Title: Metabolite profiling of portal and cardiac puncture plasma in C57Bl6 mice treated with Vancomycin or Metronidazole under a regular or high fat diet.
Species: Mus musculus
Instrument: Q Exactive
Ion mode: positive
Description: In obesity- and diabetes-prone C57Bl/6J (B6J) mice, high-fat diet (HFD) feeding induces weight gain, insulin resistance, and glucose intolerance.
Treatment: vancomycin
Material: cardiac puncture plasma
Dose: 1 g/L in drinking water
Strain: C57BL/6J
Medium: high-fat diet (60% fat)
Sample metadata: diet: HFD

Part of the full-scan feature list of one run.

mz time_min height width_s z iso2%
100.075 6.29 2.9e5 1 - -
129.020 6.29 2.8e5 3 - -
398.030 6.30 1.7e6 5 - -
523.045 6.30 1.1e6 3 - -
429.967 6.30 2.9e5 2 - -
525.040 6.30 2.7e5 2 - -
648.057 6.30 2.6e5 2 - -
80.024 6.30 5.8e5 13 - -
198.184 6.30 5.0e5 20 - -
171.079 6.30 2.2e5 1 - -
149.006 6.30 2.1e5 3 - -
152.106 6.31 2.6e6 3 1 -
149.999 6.31 4.9e5 4 - -
528.296 6.31 3.0e5 1 - -
300.199 6.32 2.7e5 12 - -
87.055 6.32 2.2e5 6 - -
220.966 6.32 3.8e5 3 - -
464.310 6.32 3.8e5 2 - -
341.081 6.32 2.8e5 1 - -
159.968 6.32 2.0e5 5 - -
189.029 6.32 1.9e5 2 - -
130.158 6.33 8.8e5 9 - -
278.123 6.33 3.9e5 3 - -
139.122 6.33 2.8e5 10 - -
391.281 6.33 2.7e5 18 - -
199.041 6.33 2.5e5 2 - -
114.091 6.33 2.5e5 3 - -
261.993 6.33 1.7e5 2 - -
169.985 6.33 8.7e5 3 - -
286.272 6.33 4.8e5 3 - -
167.012 6.33 1.8e5 3 - -
83.060 6.33 4.9e5 18 - -
185.025 6.33 2.3e5 1 - -
100.111 6.33 2.0e5 5 - -
182.984 6.34 1.3e6 5 - -
81.017 6.34 1.0e6 19 - -
195.122 6.34 1.0e6 18 1 -
438.295 6.34 7.2e5 3 1 -
173.164 6.34 6.9e5 3 1 -
257.094 6.34 3.5e5 3 - -
457.310 6.34 2.7e5 3 - -
451.087 6.34 2.1e5 2 - -
476.303 6.34 1.1e6 4 1 7
132.101 6.34 3.3e5 5 - -
220.107 6.34 2.9e5 3 - -
141.065 6.34 2.5e5 3 - -
80.020 6.34 2.2e5 9 - -
151.096 6.35 6.7e5 16 - -
141.958 6.35 5.3e5 5 - -
313.319 6.35 2.3e5 2 1 -
349.047 6.35 1.9e5 3 - -
256.174 6.35 1.8e5 9 - -
327.065 6.36 2.2e6 4 1 -
163.132 6.36 7.0e5 19 - -
130.060 6.36 1.8e5 5 - -
184.984 6.36 1.8e5 5 - -
423.268 6.36 5.8e5 3 1 -
371.360 6.36 1.9e5 2 - -
255.078 6.37 2.8e5 3 - -
548.272 6.37 3.5e5 3 1 -
204.058 6.38 6.1e5 7 - -
455.331 6.38 2.0e5 3 - -
560.323 6.38 1.3e6 6 1 -
104.061 6.38 5.5e5 2 - -
565.279 6.38 4.8e5 4 1 -
528.295 6.38 3.1e5 2 - -
500.272 6.38 3.1e5 3 - -
338.023 6.38 1.9e5 3 - -
121.087 6.38 2.8e5 3 - -
103.053 6.38 2.2e5 5 - -
121.064 6.39 7.9e5 3 - -
203.052 6.39 6.7e5 2 - -
504.304 6.39 5.9e5 3 - -
122.096 6.39 3.3e5 16 - -
604.141 6.40 2.3e6 3 1 24
138.090 6.40 5.6e5 4 - -
524.272 6.40 3.5e5 4 1 -
226.052 6.40 2.4e6 5 1 -
425.078 6.41 1.8e6 4 1 11
626.122 6.41 5.0e5 4 - -
167.015 6.41 2.9e5 4 - -
143.153 6.41 2.2e5 7 - -
316.209 6.41 2.0e5 3 - -
615.131 6.41 1.8e5 1 - -
447.060 6.41 1.8e5 4 - -
191.080 6.41 1.7e5 3 - -
262.117 6.41 2.7e5 3 - -
480.306 6.42 2.9e6 3 1 -
246.015 6.42 1.0e6 5 - -
239.147 6.42 4.0e5 18 - -
128.081 6.42 2.4e5 3 - -
258.190 6.42 1.9e5 3 - -
193.096 6.42 1.1e6 3 1 -
244.225 6.42 3.4e5 3 - -
135.101 6.42 2.6e5 17 - -
123.091 6.42 1.8e5 11 - -
205.096 6.42 5.7e5 3 - -
512.464 6.42 3.1e5 3 1 -
217.103 6.42 3.0e5 8 - -
308.192 6.42 2.2e5 3 - -
318.179 6.42 2.1e5 3 - -
148.003 6.43 3.7e5 3 - -
171.185 6.43 3.2e5 17 - -
272.231 6.43 3.2e5 2 - -
468.305 6.43 2.0e5 3 - -
128.070 6.43 1.8e5 2 - -
264.050 6.44 7.0e5 2 1 -
120.080 6.44 3.9e5 1 - -
277.174 6.44 3.1e5 3 - -
116.106 6.44 2.5e5 5 - -
215.092 6.44 1.6e6 21 1 -
216.084 6.44 7.7e5 20 - -
173.077 6.44 3.7e5 9 - -
285.288 6.45 5.4e5 3 1 -
315.135 6.45 7.2e5 3 1 -
500.272 6.46 4.0e5 3 1 -
203.109 6.46 2.2e5 3 - -
476.272 6.46 8.2e5 3 1 -
385.376 6.46 5.7e5 3 1 -
441.279 6.46 4.3e5 3 1 -
468.342 6.46 1.9e5 3 - -
443.294 6.46 1.6e6 4 1 -
220.135 6.46 5.7e5 3 - -
120.080 6.47 1.5e6 3 1 -
762.459 6.47 4.7e5 3 1 -
77.293 6.47 3.3e5 3 - -
353.142 6.48 8.3e5 4 1 -
639.331 6.48 7.1e5 3 1 -
617.349 6.48 6.9e5 2 1 -
450.285 6.48 3.9e5 6 - -
264.194 6.49 3.3e5 3 - -
367.267 6.49 2.0e5 3 - -
121.083 6.49 1.9e5 1 - -
786.591 6.49 1.8e5 2 1 -
409.288 6.49 2.1e6 5 1 -
449.281 6.49 1.9e6 5 - -
661.313 6.49 2.5e5 2 - -
90.275 6.49 2.3e5 4 - -
204.040 6.50 3.4e5 5 - -
373.123 6.50 6.5e5 3 1 -
156.137 6.50 2.6e5 3 - -
214.154 6.50 5.6e5 6 - -
124.086 6.50 4.9e5 18 - -
171.148 6.51 1.3e6 4 - -
128.106 6.51 4.2e5 6 - -
106.823 6.51 3.4e5 6 - -
396.179 6.51 2.3e5 6 - -
254.196 6.51 1.9e5 3 - -
87.055 6.51 1.9e5 5 - -
114.065 6.51 1.5e6 1 - -
102.127 6.51 1.4e6 19 - -
100.111 6.51 6.2e5 4 - -
146.153 6.51 4.0e5 3 - -
101.070 6.52 7.3e5 17 - -
156.101 6.52 5.0e5 6 - -
272.206 6.53 7.9e5 5 1 -
90.976 6.53 4.5e5 9 - -
173.077 6.54 3.2e5 5 - -
136.047 6.54 1.8e6 1 - -
115.069 6.54 1.5e6 1 - -
399.305 6.54 1.0e6 3 1 -
394.182 6.55 7.6e5 5 1 -
200.073 6.55 5.7e5 3 1 -
201.068 6.55 2.9e5 2 - -
158.153 6.55 2.3e5 4 - -
240.179 6.55 1.8e5 4 - -
520.330 6.56 7.1e5 4 1 9
357.345 6.56 3.9e5 3 1 -
289.045 6.56 8.9e5 3 1 45
790.566 6.57 2.3e6 3 1 -
115.063 6.57 7.9e5 3 - -
160.132 6.57 5.0e5 3 - -
86.071 6.57 3.8e5 3 - -
456.402 6.57 3.2e5 2 1 -
245.184 6.57 2.0e5 4 1 -
249.105 6.58 1.2e6 3 1 -
790.603 6.58 9.6e5 3 1 9
354.182 6.58 6.2e5 3 1 -
454.386 6.58 3.0e5 3 1 -
155.081 6.59 1.9e5 3 - -
280.073 6.59 7.0e5 3 1 -
604.350 6.59 6.7e5 5 1 7
766.602 6.59 4.3e5 3 1 13
350.180 6.59 2.3e5 3 - -
286.128 6.59 2.3e5 3 1 -
372.161 6.59 2.1e5 2 - -
415.300 6.59 5.1e5 3 1 -
259.103 6.60 2.5e5 3 1 -
86.948 6.61 2.0e5 1 - -
74.096 6.61 1.7e6 3 - -
89.616 6.62 2.5e5 2 - -
427.386 6.62 2.2e5 3 1 -
89.615 6.62 1.8e5 2 - -
86.949 6.62 9.3e5 1 - -
448.339 6.63 2.4e5 3 - -
794.598 6.63 2.5e6 5 1 -
796.576 6.64 2.4e6 4 1 -
249.059 6.64 2.1e5 3 - -
792.582 6.64 1.6e6 4 1 -
159.091 6.64 5.4e5 3 - -
